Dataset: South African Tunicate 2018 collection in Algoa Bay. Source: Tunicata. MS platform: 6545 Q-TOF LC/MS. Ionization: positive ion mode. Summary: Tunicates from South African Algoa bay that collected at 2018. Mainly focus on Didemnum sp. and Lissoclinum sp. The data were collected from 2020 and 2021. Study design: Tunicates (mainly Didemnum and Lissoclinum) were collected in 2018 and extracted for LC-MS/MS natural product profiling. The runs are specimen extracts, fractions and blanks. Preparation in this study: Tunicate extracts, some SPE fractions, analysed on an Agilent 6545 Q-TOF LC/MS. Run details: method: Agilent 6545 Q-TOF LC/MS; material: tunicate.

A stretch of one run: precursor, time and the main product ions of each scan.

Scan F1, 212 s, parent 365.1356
81.0682 350
101.0580 316
195.1125 112
203.0532 66
262.1790 186
283.8542 41
310.1990 76
311.8330 218
321.1950 55
322.1363 158
326.7977 149
349.8384 113
365.1384 999

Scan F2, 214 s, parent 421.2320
131.0707 170
133.0847 228
133.1115 18
146.9820 223
221.0537 105
228.0445 345
245.1162 115
250.1480 51
321.1411 414
322.1429 228
331.2065 251
340.6626 123
340.8113 127
377.7280 82
393.1449 166
399.2656 99
407.1487 56
421.2357 999

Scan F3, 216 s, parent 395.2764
55.9344 999
67.0406 796
129.0689 258
131.0587 151
140.0682 504
230.1434 249
236.8474 691

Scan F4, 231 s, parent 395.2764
69.0732 259
107.0681 257
121.0619 989
208.1102 72
219.9547 377
243.7844 203
248.8794 999
353.2998 272
368.2426 885

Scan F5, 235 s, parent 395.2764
79.0535 67
98.9852 292
132.9716 634
170.1053 999
258.8442 226
266.0914 160

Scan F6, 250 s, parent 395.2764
56.9417 237
85.0997 275
95.0835 687
104.0619 942
119.0864 999
127.0533 779
140.0803 410
153.0447 57
188.8605 942

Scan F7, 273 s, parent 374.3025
57.0680 999
122.0713 115
122.9728 996
159.1134 114
176.0947 415
181.0629 276
264.8008 804
273.1426 276

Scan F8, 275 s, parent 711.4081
103.0376 64
174.1254 136
191.0889 185
332.2179 43
362.8128 31
510.4146 87
575.1287 39
575.2797 76
694.4744 33
697.2703 102
711.4064 999

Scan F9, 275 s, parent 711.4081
88.0478 219
158.9631 51
177.1094 87
183.0613 95
207.1735 34
235.0537 25
267.8395 120
270.2813 88
371.1881 123
433.2203 124
434.2175 70
459.2341 528
460.2415 86
483.7993 112
569.3099 76
615.3617 144
655.3435 138
711.4056 999

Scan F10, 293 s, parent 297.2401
57.0336 794
58.0656 999
91.0529 680
100.9035 780
111.1186 377
113.0971 508
145.0998 270
170.1020 341
211.1468 559
238.1750 425
239.0190 521
242.1320 426
243.1726 528
253.1926 820
258.0852 576
297.2393 470

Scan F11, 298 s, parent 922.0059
95.0091 106
154.9990 64
212.9111 68
238.9539 135
250.9106 75
297.9296 66
316.1888 85
330.9585 54
341.9325 55
369.9641 96
372.9883 119
453.9392 55
457.9860 95
565.9578 50
677.9727 165
678.9764 64
789.9901 291
922.0107 999

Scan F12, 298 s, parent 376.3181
57.0694 100
105.0517 115
123.1201 26
127.0328 76
133.0853 157
163.1215 102
210.1051 10
210.1304 37
235.1125 73
243.8989 100
260.8663 109
294.1801 137
303.1821 45
309.8082 60
319.1313 92
332.9374 84
376.3169 999

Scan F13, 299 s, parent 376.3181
81.0700 49
163.0958 24
209.0766 43
216.1511 40
266.1356 18
268.1182 92
276.0872 52
292.1955 34
295.2057 22
301.8584 83
308.8232 21
314.3061 34
330.1688 34
334.2000 126
349.2272 30
376.3184 999

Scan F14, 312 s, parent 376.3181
57.0699 933
89.0580 710
111.0527 999
136.0049 213
173.9290 676
217.1086 354
225.0763 327
245.0409 695
297.0898 719
302.1841 421
321.1695 748

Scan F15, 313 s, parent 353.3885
57.0687 999
71.0510 666
73.0283 440
81.0681 351
90.0445 941
101.9760 148
110.1064 337
119.0882 486
207.0791 381
212.9414 41
218.9294 689
234.1377 96

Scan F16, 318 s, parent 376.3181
83.0870 302
95.0079 454
109.1036 269
126.0563 999
178.1224 925
191.0744 591
208.1454 715
318.8636 354

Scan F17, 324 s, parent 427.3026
83.0487 999
87.0434 293
88.0746 547
119.0819 635
124.9921 89
184.0702 487
187.1120 277
311.2895 583
369.1365 80
389.1684 226
409.7743 97
413.2520 292
427.2984 201

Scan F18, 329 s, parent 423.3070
96.0858 10
140.1420 17
141.1111 20
174.1302 31
177.1113 38
195.1219 86
269.9531 12
303.1818 22
309.1285 13
310.1623 16
324.3225 60
331.8331 18
365.1931 19
373.3060 54
380.0842 14
406.2932 59
423.3080 999

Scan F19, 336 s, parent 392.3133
55.9340 502
81.0692 386
87.0793 999
105.0736 400
144.0774 290
159.1034 418
257.8322 290
258.1855 47

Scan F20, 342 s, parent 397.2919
73.0284 490
103.0369 344
115.9071 274
118.0837 120
141.9708 255
144.1325 323
174.1257 637
191.1070 28
263.1816 406
264.8995 288
269.0986 239
287.1358 137
293.0974 100
300.1447 198
354.7235 54
379.3123 264
381.1639 90
397.2946 999

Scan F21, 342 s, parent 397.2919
57.0680 999
73.0267 324
101.0600 434
136.0870 313
194.1070 201
249.8934 421
325.1997 185

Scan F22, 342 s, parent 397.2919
57.0709 999
73.0266 49
103.9057 219
200.0355 255
203.0136 258
246.0863 175

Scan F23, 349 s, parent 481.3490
71.0857 48
104.1060 999
220.9650 289
242.8473 64
279.8245 341
294.7964 230
439.2085 187
451.8261 91

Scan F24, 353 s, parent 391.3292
57.0697 152
69.0722 171
133.0837 78
134.0892 60
137.0939 185
156.9628 30
185.9734 34
278.1045 68
311.2376 19
315.1266 51
336.1344 51
336.1883 19
373.0392 47
377.2585 145
391.3297 999

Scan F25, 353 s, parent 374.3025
129.0910 88
136.0365 109
153.0828 107
257.1313 25
265.8286 51
284.8728 54
313.8280 69
319.1993 109
331.1632 100
342.1078 25
345.1882 58
359.1399 77
374.3025 999

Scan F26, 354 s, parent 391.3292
89.0600 76
90.9746 52
99.0974 52
155.1027 97
180.1342 91
198.1265 98
210.9271 36
283.9939 6
302.2393 25
337.1064 20
337.1316 26
375.2354 39
376.2594 87
376.4346 16
377.2628 23
377.3322 16
391.3288 999

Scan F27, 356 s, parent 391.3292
62.9826 54
90.9743 84
133.0836 61
159.0996 36
199.0146 15
254.8522 19
281.9101 14
304.2596 50
311.2400 12
313.8633 12
323.8847 12
351.1411 34
351.1595 51
376.2661 63
391.3288 999

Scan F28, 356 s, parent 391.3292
55.9366 177
57.0695 491
74.0299 850
126.1291 82
157.0585 70
200.8818 999
272.1729 332
279.2820 58

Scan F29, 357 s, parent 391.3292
89.0586 51
155.0839 43
175.1499 29
179.0352 32
293.7956 65
304.2557 70
311.1671 32
347.1526 30
376.2534 35
391.3295 999

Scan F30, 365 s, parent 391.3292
88.0476 26
89.0589 26
90.0887 24
133.0842 38
180.1330 35
195.1211 33
206.1119 31
218.9561 21
256.9978 21
345.2973 7
373.1990 6
376.2106 18
377.2644 17
379.1772 17
391.3292 999

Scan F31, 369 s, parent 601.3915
73.0266 61
73.0623 41
89.0583 117
130.0659 94
133.0845 160
177.1104 46
184.0728 50
192.0546 49
264.1667 49
409.3197 60
458.2819 136
467.3404 89
467.3965 81
475.2874 44
485.3333 107
514.3491 64
588.3820 71
601.3931 999

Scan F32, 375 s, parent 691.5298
57.0694 14
123.1213 6
185.0791 6
379.2599 7
691.5295 999

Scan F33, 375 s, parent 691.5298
73.0625 14
90.9743 17
146.0935 33
157.0645 15
159.0686 25
184.0723 17
203.9538 15
240.2306 28
259.1495 18
378.2644 26
379.2625 74
380.2627 41
436.2887 17
453.2979 70
573.4790 13
574.4880 21
610.2092 13
691.5275 999

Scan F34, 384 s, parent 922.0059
57.0332 60
72.0235 83
72.0792 129
95.0087 97
165.9459 49
167.9389 158
175.9884 79
184.0731 46
229.9198 49
250.9123 298
277.9201 49
321.9339 43
361.9369 83
657.9620 49
677.9795 120
680.9534 87
789.9851 178
922.0079 999

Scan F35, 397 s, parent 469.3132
64.9767 13
95.0849 54
134.0891 18
173.1296 17
184.0725 26
205.9514 14
207.0938 21
215.1026 27
219.1374 34
240.2386 70
307.1512 16
309.1410 26
343.2077 26
368.1941 21
397.2610 22
427.3980 79
428.1673 11
469.3129 999

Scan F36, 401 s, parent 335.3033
55.0524 130
85.0671 209
90.9767 298
97.1030 92
109.1000 355
121.0996 111
125.0937 350
136.9916 241
215.1435 178
221.0545 357
261.0151 247
269.1260 246
273.1833 168
277.1154 140
299.1897 219
314.0174 95
319.3043 71
335.3000 999

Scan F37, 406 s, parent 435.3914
113.0983 9
125.0974 39
129.0508 34
142.0491 11
174.1236 51
177.1150 34
269.1316 8
321.8927 7
341.0956 9
345.2290 21
382.8824 12
404.7449 39
407.9497 13
419.0060 14
435.3914 999

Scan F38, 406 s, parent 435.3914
59.0485 432
79.0531 173
91.0519 244
98.9837 999
121.0876 200
172.1105 364
209.0907 249
229.9630 51
243.9698 193
258.8324 285
315.1514 180
320.8227 170

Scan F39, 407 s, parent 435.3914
141.9701 999
153.0517 215
185.9777 149
204.9490 134
247.0987 211
258.1639 47
298.8733 140
418.4156 963

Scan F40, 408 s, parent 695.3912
87.0428 999
89.0557 651
97.0997 295
123.0880 272
133.0879 570
174.1274 465
213.2334 74
253.1348 63
269.2287 298
294.2772 208
332.0683 406
347.2491 366
359.1600 126
361.2770 42
465.2977 118
511.0662 279
639.3394 203
695.3942 855

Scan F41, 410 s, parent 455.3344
55.0539 252
58.0733 493
91.0530 81
95.0830 152
116.1039 157
120.0862 86
121.1027 203
184.0951 149
198.1859 189
210.1401 219
246.9040 84
349.1962 412
455.3299 999

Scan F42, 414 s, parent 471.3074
87.0415 663
114.0928 461
175.1187 460
251.0492 227
278.1385 516
285.8593 582
307.1097 999
307.3409 243
359.1570 948
359.2078 45

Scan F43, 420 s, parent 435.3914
59.0771 52
159.9812 12
184.0164 31
193.0853 9
222.0722 17
269.8771 27
286.2589 11
292.1951 31
302.2398 36
371.3243 29
376.2733 22
391.2281 17
391.2768 26
407.3440 12
419.3632 24
435.3914 999

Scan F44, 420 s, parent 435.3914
71.0838 999
205.9510 143
242.2844 407
292.1337 207
386.8948 193

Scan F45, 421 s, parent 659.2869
146.0911 39
155.0717 12
184.0735 26
219.1213 10
247.2376 45
375.2692 11
391.1656 21
425.9077 7
437.4085 9
492.2408 18
513.3867 12
516.7634 18
531.7037 6
561.3943 6
562.4323 12
614.4044 17
641.3232 20
659.2858 999

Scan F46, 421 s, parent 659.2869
55.0557 999
57.0704 960
89.0569 478
140.0354 255
153.9129 179
210.1105 376
292.1242 171
333.9872 605
397.0574 342
544.1720 146

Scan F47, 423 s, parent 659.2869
89.0601 10
659.2877 999

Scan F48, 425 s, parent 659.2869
85.1001 59
144.0756 37
184.0729 19
267.1719 17
400.2359 31
435.2285 11
471.1601 9
478.8157 6
524.8189 8
566.2454 25
659.2856 999

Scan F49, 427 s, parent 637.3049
57.0698 828
69.0703 196
71.0483 161
73.0643 206
83.0479 563
89.0578 166
95.0850 199
112.1213 232
131.0827 146
147.1174 501
295.1106 219
337.0240 999
393.0856 890
469.1168 222
525.1838 332
581.2381 550
582.2462 190
583.2425 181

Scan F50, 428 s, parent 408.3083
81.0184 999
94.0263 280
95.0334 120
108.0417 145
136.0733 65
150.0882 130
164.1047 81
178.1205 132
186.2213 170
192.1353 195
200.2010 320
206.1504 99
221.1749 110
248.1620 192
250.1764 416
251.1805 90
266.1723 167
351.2347 56

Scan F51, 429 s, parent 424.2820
57.0697 999
73.0623 288
89.0612 327
98.0952 111
103.0748 272
133.0835 121
142.1236 78
143.0864 192
198.1354 87
207.9499 148
241.2308 77
243.1575 113
274.9504 308
283.1299 142
344.1700 107

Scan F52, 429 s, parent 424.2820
57.0693 999
68.0577 216
85.9609 143
135.0459 173
228.2505 56
232.9588 120
272.2371 151

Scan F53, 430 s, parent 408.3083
81.0179 999
111.0445 268
137.0802 291
152.0993 375
168.1030 193
178.1196 224
200.1984 326
206.1517 407
209.1324 226
221.1745 371
228.2320 396
248.1614 176
250.1766 474
266.1716 542
277.2185 176
289.1767 189
295.1980 480
405.9654 371

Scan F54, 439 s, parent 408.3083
64.0150 85
81.0181 999
94.0256 260
95.0329 61
108.0420 95
136.0715 62
150.0904 70
164.1057 103
165.1104 80
178.1199 65
179.1239 88
186.2207 150
200.2002 169
206.1496 130
221.1750 166
250.1766 536
251.1800 65
362.3009 71

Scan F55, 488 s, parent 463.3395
57.0706 999
71.0838 534
103.9842 415
126.9148 300
161.0996 293
173.1189 620
178.8211 359
180.8196 332
241.2617 986
244.9857 182
269.2976 544
274.9487 478
276.9580 201
324.2665 361
351.3349 159
366.3217 462
412.2895 331
434.3728 443

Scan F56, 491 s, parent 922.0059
57.0682 125
59.0724 85
81.0708 99
154.9973 163
191.0455 105
229.9211 97
247.9294 99
250.9091 89
262.0860 122
321.9286 85
379.0875 92
429.9459 162
563.9551 104
565.9630 187
677.9794 394
789.9974 167
790.9933 165
922.0068 999

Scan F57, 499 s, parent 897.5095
58.0732 41
86.0961 25
133.0875 20
350.2804 10
392.3906 38
415.2577 59
437.3917 35
585.0727 25
682.6921 31
765.4269 35
843.2061 7
880.7117 24
881.5847 20
890.1226 29
897.5095 999

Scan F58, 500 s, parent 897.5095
71.0845 110
83.0840 46
89.0588 92
146.9826 23
184.0724 216
403.2262 67
417.3925 20
434.1852 50
531.0548 20
620.3276 32
621.3333 68
692.6093 21
714.5824 40
757.7041 24
767.6340 51
839.5792 17
840.5342 19
897.5102 999

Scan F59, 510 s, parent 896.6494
57.0685 152
118.0960 113
184.0724 283
356.0667 39
389.1203 61
443.2030 43
696.2025 45
696.6076 71
707.8057 53
760.3065 79
812.6016 42
830.5701 80
830.9011 70
837.5754 235
838.5733 123
878.5775 43
881.6393 40
896.6498 999

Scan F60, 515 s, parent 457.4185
57.0703 74
71.0838 46
93.0100 34
127.1111 38
135.0800 50
139.0745 58
153.0907 70
181.0856 830
182.0894 137
185.1171 94
199.0959 255
395.3978 36
457.4180 999

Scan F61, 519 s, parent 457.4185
57.0694 25
75.0013 16
89.0581 24
91.0374 15
93.0086 26
97.1000 24
127.0717 19
153.0907 96
181.0855 162
182.0858 22
199.0962 29
207.1260 10
214.2540 19
289.2303 22
311.2009 10
326.2188 13
441.3324 11
457.4177 999

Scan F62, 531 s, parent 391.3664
57.0696 191
65.0373 79
149.0230 999
150.0250 197
276.1786 91

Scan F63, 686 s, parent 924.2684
223.0626 115
281.0499 131
297.0804 62
341.0166 96
355.0695 553
356.0671 96
357.0715 79
371.1011 999
372.1015 327
373.0991 169
429.0877 546
430.0894 215
431.0858 136
445.1186 501
446.1203 329
447.1193 137
519.1389 63
520.1395 82

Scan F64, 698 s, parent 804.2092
207.0302 125
207.0686 323
221.0838 183
281.0502 515
281.0868 165
282.0510 225
341.0195 148
341.0538 555
342.0524 157
355.0687 999
355.1047 137
356.0697 335
415.0367 211
429.0892 150
430.0907 188
489.0932 149
503.1076 157
804.2073 571

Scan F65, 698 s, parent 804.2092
73.0468 832
147.0649 664
207.0316 397
207.0672 246
221.0843 500
266.9978 293
281.0507 999
282.0505 271
283.0517 229
326.9693 239
341.0177 602
341.0534 340
342.0146 186
342.0574 213
355.0695 773
356.0713 279
400.9834 171
415.0340 282

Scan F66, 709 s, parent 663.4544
57.0701 145
327.0790 63
383.1407 179
439.2038 576
440.2065 186
495.2660 999
496.2689 371
497.2728 73
551.3279 112
552.3303 72

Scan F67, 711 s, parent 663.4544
57.0702 171
327.0779 78
383.1407 187
439.2037 539
440.2061 186
495.2664 999
496.2701 369
497.2714 69
551.3279 122
552.3311 62

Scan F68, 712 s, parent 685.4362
685.4363 999

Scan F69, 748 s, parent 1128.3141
207.0299 77
221.0838 406
281.0500 388
295.1021 207
341.0177 85
355.0685 999
356.0710 286
357.0690 194
369.1208 138
429.0878 955
430.0884 276
431.0840 158
503.1063 324
504.1071 186
577.1273 128
579.1208 77
1114.2782 79
1128.3137 994

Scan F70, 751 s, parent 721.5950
57.0693 16
73.0653 6
83.0860 10
281.0472 17
301.2127 6
311.2961 12
313.2822 8
335.2339 10
341.0104 17
341.8958 6
398.2874 12
608.5071 7
629.4929 10
703.5834 12
721.5944 999

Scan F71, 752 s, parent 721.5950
59.0489 10
73.0456 10
89.0565 16
121.0997 14
125.1324 17
128.0688 10
133.0980 8
147.0634 6
205.1032 5
284.2956 9
417.0306 6
449.3403 10
721.5942 999

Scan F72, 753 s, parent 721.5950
99.0812 5
115.0941 7
173.1335 12
201.1085 6
270.1474 8
497.8317 13
523.2993 7
635.3751 6
721.5945 999

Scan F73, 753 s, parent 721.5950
57.0705 20
59.0505 19
71.0847 6
89.0586 20
95.0865 17
97.0997 11
101.0609 9
113.0703 11
260.2408 11
281.0450 16
282.2772 9
311.2892 11
437.3260 6
704.5421 10
721.5953 999

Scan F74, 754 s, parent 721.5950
69.0714 10
95.0848 6
129.1091 12
281.0485 7
437.3222 6
503.1004 5
721.5948 999
